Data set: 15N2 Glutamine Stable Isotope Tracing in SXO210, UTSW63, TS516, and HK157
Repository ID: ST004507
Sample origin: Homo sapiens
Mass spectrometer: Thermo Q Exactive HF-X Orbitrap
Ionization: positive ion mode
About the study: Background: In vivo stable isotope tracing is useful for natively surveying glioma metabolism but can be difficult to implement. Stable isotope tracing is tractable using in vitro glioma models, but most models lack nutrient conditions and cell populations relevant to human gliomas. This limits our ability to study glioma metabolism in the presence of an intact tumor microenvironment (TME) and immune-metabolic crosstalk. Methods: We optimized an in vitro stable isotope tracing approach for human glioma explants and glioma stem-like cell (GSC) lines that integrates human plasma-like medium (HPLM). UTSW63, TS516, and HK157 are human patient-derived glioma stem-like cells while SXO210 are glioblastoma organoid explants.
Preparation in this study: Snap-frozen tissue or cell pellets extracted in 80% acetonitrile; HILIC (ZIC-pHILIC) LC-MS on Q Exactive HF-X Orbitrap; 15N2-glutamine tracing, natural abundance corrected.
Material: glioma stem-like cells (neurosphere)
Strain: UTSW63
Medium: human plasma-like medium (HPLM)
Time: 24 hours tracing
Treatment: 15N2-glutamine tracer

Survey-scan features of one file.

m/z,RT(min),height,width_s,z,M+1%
195.122,8.00,2.1e4,6,-,-
209.012,8.00,1.8e4,5,-,-
120.003,8.02,7.2e4,5,-,-
382.875,8.02,3.5e4,7,-,-
139.988,8.02,2.4e4,4,-,-
285.994,8.04,8.4e4,9,-,-
94.929,8.04,6.0e4,9,-,-
251.069,8.04,4.1e4,8,-,-
215.124,8.04,3.2e4,12,-,-
228.036,8.06,2.4e5,9,-,-
264.013,8.06,1.5e5,9,-,-
177.134,8.06,8.3e4,13,-,-
168.963,8.06,5.1e4,9,-,-
150.112,8.08,2.2e5,78,-,-
300.005,8.08,1.6e5,12,-,-
531.078,8.08,7.4e4,6,-,-
394.103,8.08,6.9e4,12,-,-
88.050,8.08,4.9e4,5,-,-
139.111,8.08,4.1e4,12,-,-
145.097,8.08,3.2e4,5,-,-
449.086,8.10,1.8e5,5,-,-
411.101,8.10,1.7e5,7,-,-
244.010,8.10,1.7e5,9,-,-
395.160,8.10,1.5e5,7,-,-
185.070,8.10,1.5e5,8,-,-
443.091,8.10,1.5e5,7,-,-
453.100,8.10,1.3e5,7,-,-
146.981,8.10,1.1e5,8,-,-
366.023,8.10,1.1e5,16,-,-
573.074,8.10,9.1e4,10,-,-
348.069,8.10,8.6e4,8,-,-
186.123,8.10,6.6e4,24,-,-
93.021,8.10,6.4e4,22,-,-
184.729,8.10,6.0e4,9,-,-
340.026,8.10,6.0e4,8,-,-
553.059,8.10,5.7e4,7,-,-
273.987,8.10,5.1e4,7,-,-
183.420,8.10,4.3e4,5,-,-
144.065,8.10,4.1e4,17,-,-
551.093,8.12,2.4e5,6,-,-
179.048,8.12,2.3e5,9,-,-
421.109,8.12,1.8e5,7,-,-
254.018,8.12,1.8e5,8,-,-
313.142,8.12,1.5e5,393,-,-
431.084,8.12,1.5e5,7,-,-
233.058,8.12,1.3e5,10,-,-
529.111,8.12,1.3e5,6,-,-
666.128,8.12,1.3e5,9,-,-
128.953,8.12,1.1e5,14,-,-
491.155,8.12,8.9e4,5,-,-
100.021,8.12,7.5e4,13,-,-
459.065,8.12,6.9e4,6,-,-
167.048,8.12,6.7e4,14,-,-
407.113,8.12,5.9e4,6,-,-
300.861,8.12,5.9e4,14,-,-
465.981,8.12,5.1e4,16,-,-
419.314,8.12,4.4e4,8,-,-
77.625,8.12,4.0e4,8,-,-
100.039,8.12,3.9e4,8,-,-
760.582,8.12,3.5e4,12,-,-
260.026,8.14,2.2e5,9,-,-
557.100,8.14,1.3e5,8,-,-
198.052,8.14,1.2e5,7,-,-
342.018,8.14,1.0e5,6,-,-
423.073,8.14,1.0e5,5,-,-
514.133,8.14,1.0e5,8,-,-
291.063,8.14,9.8e4,7,-,-
257.136,8.14,8.0e4,10,-,-
300.859,8.14,5.9e4,18,-,-
142.032,8.14,4.8e4,7,-,-
98.060,8.14,4.4e4,9,-,-
138.029,8.14,3.7e4,8,-,-
178.035,8.14,3.5e4,9,-,-
213.097,8.16,1.8e5,16,-,-
224.832,8.16,1.5e5,15,-,-
276.000,8.16,1.4e5,8,-,-
353.050,8.16,1.3e5,10,-,-
88.039,8.16,1.1e5,6,-,-
162.021,8.16,9.9e4,9,-,-
405.983,8.18,1.1e5,8,-,-
195.002,8.18,9.5e4,9,-,-
369.024,8.20,8.6e4,15,-,-
391.006,8.20,6.4e4,10,-,-
375.088,8.21,1.7e5,7,-,-
148.055,8.21,9.5e4,7,-,-
397.070,8.21,9.1e4,6,-,-
220.066,8.21,8.9e4,5,-,-
375.032,8.21,7.7e4,9,-,-
273.138,8.21,5.7e4,14,-,-
124.039,8.21,4.7e4,15,-,-
388.004,8.21,4.6e4,5,-,-
382.081,8.21,3.5e4,22,-,-
224.830,8.23,1.8e5,6,-,-
272.146,8.23,1.3e5,15,-,-
170.128,8.23,1.1e5,29,-,-
171.076,8.23,9.6e4,6,-,-
113.070,8.23,9.3e4,8,-,-
215.002,8.23,8.3e4,8,-,-
413.045,8.23,6.5e4,6,-,-
307.025,8.23,5.9e4,9,-,-
